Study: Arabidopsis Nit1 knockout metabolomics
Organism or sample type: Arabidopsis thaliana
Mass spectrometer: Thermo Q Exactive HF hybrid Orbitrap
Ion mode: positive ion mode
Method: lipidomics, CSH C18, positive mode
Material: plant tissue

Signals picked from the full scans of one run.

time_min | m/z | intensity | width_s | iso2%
5.55 | 552.4333 | 2.7e6 | 5 | 17
5.55 | 930.5077 | 1.4e6 | 4 | -
5.55 | 214.1021 | 1.1e6 | 2 | -
5.55 | 658.5413 | 6.3e5 | 3 | -
5.55 | 810.6264 | 5.3e5 | 3 | -
5.55 | 123.6419 | 3.4e5 | 4 | -
5.55 | 194.1216 | 3.3e5 | 3 | -
5.56 | 214.0804 | 9.4e5 | 3 | -
5.56 | 195.1577 | 3.2e5 | 7 | -
5.57 | 606.5100 | 3.3e5 | 3 | -
5.57 | 746.5712 | 3.4e5 | 3 | -
5.59 | 797.5924 | 2.3e6 | 2 | -
5.59 | 809.0851 | 2.2e6 | 3 | -
5.59 | 876.5720 | 6.8e5 | 5 | -
5.59 | 799.0967 | 5.1e5 | 2 | -
5.59 | 869.5022 | 3.4e5 | 1 | -
5.59 | 167.0342 | 3.3e5 | 3 | -
5.60 | 196.6528 | 2.9e6 | 3 | -
5.60 | 816.5761 | 2.8e6 | 4 | 13
5.60 | 196.8976 | 2.3e6 | 3 | -
5.60 | 196.9035 | 1.4e6 | 3 | -
5.60 | 787.5367 | 1.0e6 | 3 | -
5.60 | 824.5569 | 7.1e5 | 4 | -
5.60 | 197.1484 | 5.8e5 | 3 | -
5.60 | 184.0736 | 5.3e5 | 4 | -
5.60 | 866.5424 | 5.0e5 | 6 | -
5.60 | 1190.8925 | 4.8e5 | 2 | -
5.61 | 780.5572 | 6.3e5 | 3 | -
5.61 | 830.6380 | 3.7e5 | 4 | -
5.62 | 732.5554 | 5.4e5 | 4 | -
5.62 | 247.1669 | 4.8e5 | 41 | -
5.62 | 129.1024 | 4.4e5 | 20 | -
5.62 | 824.6255 | 5.1e5 | 3 | -
5.62 | 838.5584 | 4.0e5 | 6 | -
5.62 | 203.1507 | 3.6e5 | 3 | -
5.63 | 740.5204 | 2.5e6 | 3 | 11
5.63 | 902.6491 | 2.5e6 | 3 | 18
5.63 | 209.0811 | 5.1e5 | 6 | -
5.63 | 924.6311 | 4.4e5 | 2 | -
5.63 | 341.3058 | 4.3e5 | 6 | -
5.63 | 821.5900 | 3.3e5 | 3 | -
5.64 | 834.5999 | 3.3e6 | 4 | 14
5.64 | 762.5033 | 7.5e5 | 3 | -
5.64 | 998.2901 | 4.0e5 | 2 | 74
5.65 | 214.1019 | 1.0e6 | 3 | -
5.65 | 819.5394 | 4.7e5 | 4 | -
5.65 | 610.1852 | 1.4e6 | 3 | 54
5.65 | 800.6567 | 9.1e5 | 5 | 21
5.65 | 889.5123 | 3.9e5 | 3 | -
5.66 | 619.5309 | 7.0e5 | 3 | -
5.66 | 826.6407 | 6.0e5 | 4 | -
5.66 | 611.5567 | 5.3e5 | 4 | -
5.66 | 582.5104 | 3.9e5 | 4 | -
5.66 | 587.4658 | 3.3e5 | 3 | -
5.67 | 414.3737 | 4.3e5 | 3 | -
5.67 | 805.6116 | 4.2e5 | 4 | -
5.67 | 413.2668 | 9.6e5 | 9 | -
5.67 | 214.0324 | 4.0e5 | 18 | -
5.67 | 214.1095 | 3.4e5 | 4 | -
5.68 | 301.1414 | 3.9e6 | 9 | 3
5.68 | 242.1210 | 6.5e5 | 42 | -
5.69 | 883.5391 | 9.9e5 | 3 | -
5.69 | 436.3427 | 9.7e5 | 16 | -
5.69 | 656.5837 | 5.1e5 | 4 | -
5.69 | 929.6170 | 4.9e5 | 3 | -
5.69 | 629.5669 | 4.7e5 | 4 | -
5.70 | 214.0710 | 3.2e5 | 3 | -
5.71 | 890.5208 | 1.7e6 | 4 | -
5.71 | 905.5800 | 8.4e5 | 4 | 18
5.71 | 978.6336 | 7.2e5 | 4 | -
5.72 | 829.5818 | 3.6e6 | 4 | 15
5.72 | 824.6261 | 2.4e6 | 4 | -
5.72 | 869.5595 | 6.4e5 | 4 | 34
5.73 | 838.6335 | 3.3e5 | 7 | -
5.73 | 789.6169 | 2.4e6 | 4 | 18
5.73 | 812.6929 | 1.7e6 | 4 | 18
5.73 | 151.0756 | 6.7e5 | 3 | -
5.73 | 766.6550 | 5.0e5 | 3 | -
5.73 | 815.6374 | 4.9e5 | 4 | -
5.75 | 788.5191 | 9.5e5 | 5 | -
5.75 | 767.6313 | 4.8e5 | 4 | 14
5.76 | 547.3464 | 7.5e5 | 3 | 9
5.76 | 214.0743 | 5.9e5 | 26 | -
5.76 | 214.0804 | 1.4e6 | 12 | -
5.76 | 828.6566 | 1.2e6 | 6 | -
5.76 | 759.5738 | 3.9e5 | 4 | -
5.76 | 214.1479 | 3.8e5 | 8 | -
5.76 | 214.1090 | 3.5e5 | 4 | -
5.76 | 796.5847 | 3.3e5 | 3 | -
5.77 | 163.1331 | 1.7e6 | 4 | -
5.77 | 850.6394 | 1.5e6 | 6 | 17
5.77 | 515.4135 | 1.3e6 | 4 | -
5.77 | 214.1020 | 1.2e6 | 13 | -
5.77 | 508.5826 | 5.8e5 | 4 | -
5.77 | 955.6343 | 5.3e5 | 4 | -
5.77 | 789.5226 | 4.2e5 | 5 | -
5.78 | 537.5363 | 3.3e6 | 3 | 9
5.78 | 325.2209 | 7.8e5 | 15 | -
5.78 | 791.5660 | 7.6e5 | 4 | -
5.78 | 919.5592 | 5.8e5 | 4 | 26
